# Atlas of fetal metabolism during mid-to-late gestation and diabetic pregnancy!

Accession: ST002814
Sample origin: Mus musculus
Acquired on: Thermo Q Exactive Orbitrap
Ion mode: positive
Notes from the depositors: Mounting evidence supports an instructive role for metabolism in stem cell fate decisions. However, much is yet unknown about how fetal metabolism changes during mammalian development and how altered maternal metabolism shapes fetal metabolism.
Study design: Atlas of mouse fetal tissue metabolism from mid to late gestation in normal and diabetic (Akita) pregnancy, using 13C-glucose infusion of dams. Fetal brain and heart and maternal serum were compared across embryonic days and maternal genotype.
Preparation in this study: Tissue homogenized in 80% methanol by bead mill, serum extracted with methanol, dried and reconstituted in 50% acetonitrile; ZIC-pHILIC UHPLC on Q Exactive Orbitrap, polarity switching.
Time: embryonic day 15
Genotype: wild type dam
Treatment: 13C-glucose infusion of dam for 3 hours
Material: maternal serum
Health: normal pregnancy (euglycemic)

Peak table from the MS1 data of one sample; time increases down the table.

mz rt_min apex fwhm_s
242.1573 14.41 5.0e3 113
217.9497 14.47 1.6e4 186
197.0084 14.47 1.4e4 175
221.0165 14.47 1.3e4 179
212.1082 14.47 1.1e4 140
159.0762 14.47 1.1e4 243
179.0274 14.47 8.2e3 162
212.0779 14.47 7.8e3 155
167.0467 14.47 5.4e3 70
171.1202 14.47 5.1e3 74
181.1220 14.47 5.0e3 60
129.0658 14.47 4.8e3 88
180.9037 14.53 5.6e3 42
198.1233 14.53 4.8e3 88
124.0436 14.53 4.8e3 49
242.9988 14.59 1.0e4 182
239.9318 14.59 7.8e3 172
117.0659 14.65 7.4e3 203
104.0428 14.65 7.1e3 151
201.1231 14.65 5.4e3 193
171.0533 14.65 5.0e3 70
212.0131 14.71 4.5e4 84
180.0615 14.71 1.1e4 175
284.1960 14.71 1.0e4 169
257.9667 14.71 7.7e3 123
173.1167 14.71 7.6e3 206
118.0518 14.71 7.5e3 95
190.1435 14.71 6.6e3 172
274.9306 14.71 5.9e3 74
127.0753 14.71 5.7e3 84
155.9899 14.71 5.1e3 98
122.0063 14.77 4.5e4 207
216.1227 14.77 5.6e3 161
196.0391 14.77 5.0e3 39
321.9124 14.77 4.3e3 28
212.1361 14.82 1.1e4 46
239.9636 14.82 1.0e4 176
290.0338 14.82 1.0e4 179
269.0037 14.82 1.0e4 109
247.9824 14.82 9.1e3 134
280.9830 14.82 8.7e3 161
165.0702 14.82 7.3e3 193
142.0516 14.82 6.4e3 141
352.9705 14.82 6.2e3 49
225.0200 14.82 5.4e3 60
129.1273 14.82 4.4e3 35
111.0806 14.82 4.4e3 42
212.0840 14.88 3.6e4 217
250.9935 14.88 2.9e4 130
274.0562 14.88 1.5e4 182
231.1157 14.88 1.4e4 250
212.0530 14.88 1.4e4 63
437.9238 14.88 8.5e3 98
240.9975 14.88 6.6e3 106
199.9796 14.88 6.3e3 91
183.1376 14.88 5.0e3 60
259.9622 14.88 4.9e3 42
220.9190 14.88 4.5e3 25
212.1748 14.94 3.2e4 21
251.9775 14.94 1.9e4 137
291.0678 14.94 1.3e4 185
277.9567 14.94 1.1e4 127
195.9739 14.94 7.0e3 148
331.9434 14.94 6.2e3 109
144.1380 14.94 6.0e3 165
243.1370 14.94 5.3e3 46
131.1065 14.94 5.2e3 91
151.0863 14.94 5.2e3 88
161.0918 14.94 5.1e3 67
200.1641 14.94 5.1e3 95
223.9857 15.00 6.8e3 113
184.1330 15.00 6.7e3 196
275.9774 15.00 6.7e3 120
81.0175 15.00 6.2e3 154
370.9809 15.06 1.5e4 127
373.9439 15.06 1.3e4 106
454.8681 15.06 7.0e3 106
116.0020 15.06 4.8e3 46
204.1592 15.06 4.8e3 39
261.1202 15.12 3.3e4 222
252.1435 15.12 1.5e4 246
220.9248 15.12 1.5e4 196
212.1386 15.12 1.0e4 39
123.0071 15.12 6.2e3 172
286.2005 15.12 5.3e3 39
342.1688 15.12 5.2e3 94
124.0436 15.12 4.4e3 35
198.0006 15.18 3.2e4 159
346.9809 15.18 2.5e4 123
375.9361 15.18 2.1e4 116
157.0282 15.18 1.0e4 234
452.8796 15.18 9.9e3 98
262.1430 15.18 7.5e3 196
201.1120 15.18 7.3e3 196
400.8851 15.18 7.0e3 113
104.0823 15.18 5.8e3 56
545.9972 15.18 5.5e3 49
168.0434 15.18 4.4e3 88
212.0622 15.23 3.8e4 35
274.9932 15.23 2.5e4 141
